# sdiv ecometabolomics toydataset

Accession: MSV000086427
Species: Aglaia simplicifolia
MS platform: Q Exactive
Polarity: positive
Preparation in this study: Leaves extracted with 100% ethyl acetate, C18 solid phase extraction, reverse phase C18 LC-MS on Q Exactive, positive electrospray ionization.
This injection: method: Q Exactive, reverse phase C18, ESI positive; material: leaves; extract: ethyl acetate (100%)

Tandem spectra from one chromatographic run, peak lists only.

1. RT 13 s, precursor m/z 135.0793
#mass	Relative (%)
84.0326	13
93.0453	100
94.0532	77
107.0495	4
107.0861	5
135.0793	76

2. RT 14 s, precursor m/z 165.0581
#mass	Relative (%)
58.0420	1
61.0114	2
62.9907	2
79.0219	2
84.0576	2
84.9602	16
86.9563	2
86.9644	1
97.0402	1
107.0166	10
121.0320	21
165.0580	100

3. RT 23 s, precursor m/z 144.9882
#mass	Relative (%)
61.0117	8
62.0195	100
63.9987	4
70.9588	4
71.9303	5
72.9380	5
79.0221	55
90.9483	4
105.9813	7
114.9867	79
116.9097	11
123.9919	40
134.9201	59

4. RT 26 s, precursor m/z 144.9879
#mass	Relative (%)
61.0116	8
62.0195	100
63.9987	5
70.9588	5
72.9379	5
79.0221	54
90.9484	4
100.0764	8
105.9813	6
114.9866	84
116.9096	11
123.9918	45
134.9200	60

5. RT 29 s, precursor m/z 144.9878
#mass	Relative (%)
61.0115	7
62.0193	100
70.9587	4
72.9378	4
79.0219	52
90.9482	5
100.0761	8
105.9811	5
114.9864	78
116.9094	10
123.9916	42
134.9197	57

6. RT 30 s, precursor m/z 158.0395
#mass	Relative (%)
63.9987	6
79.0221	100
80.0214	22
80.0255	66
107.0006	14
116.0058	20

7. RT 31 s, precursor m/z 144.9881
#mass	Relative (%)
61.0116	9
62.0194	100
63.9987	4
71.9301	5
72.9378	4
79.0220	56
90.9485	5
100.0763	8
105.9814	5
114.9866	94
116.9095	12
123.9918	42
134.9200	58

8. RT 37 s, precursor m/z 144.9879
#mass	Relative (%)
61.0115	8
62.0194	100
70.9587	5
72.9379	6
79.0220	52
90.9482	5
100.0762	12
105.9810	5
114.9865	87
116.9096	11
123.9917	44
134.9199	55

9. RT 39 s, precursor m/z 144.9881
#mass	Relative (%)
61.0116	7
62.0195	100
70.9587	4
72.9379	5
79.0220	57
90.9486	4
100.0763	18
114.9866	92
116.9097	11
122.0199	5
123.9918	40
134.9200	56

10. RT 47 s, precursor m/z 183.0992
#mass	Relative (%)
72.9378	2
79.0221	2
84.9603	10
97.0650	1
97.9693	2
101.1254	1
101.9612	1
111.8616	1
113.9640	15
123.0804	1
124.9364	1
131.9749	1
141.9584	2
154.9469	7
159.9689	1
164.9701	1
183.0992	100

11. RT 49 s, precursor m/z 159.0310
#mass	Relative (%)
55.9354	20
63.9986	4
72.9380	5
79.0220	100
81.0178	98
90.9483	4
107.0005	4
116.0055	6
117.0033	8
128.9509	22
135.9454	8
146.9614	6
153.9561	4

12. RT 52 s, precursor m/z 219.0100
#mass	Relative (%)
61.0115	22
140.9958	8
157.0110	7
159.0065	100
200.9991	10
219.0098	37
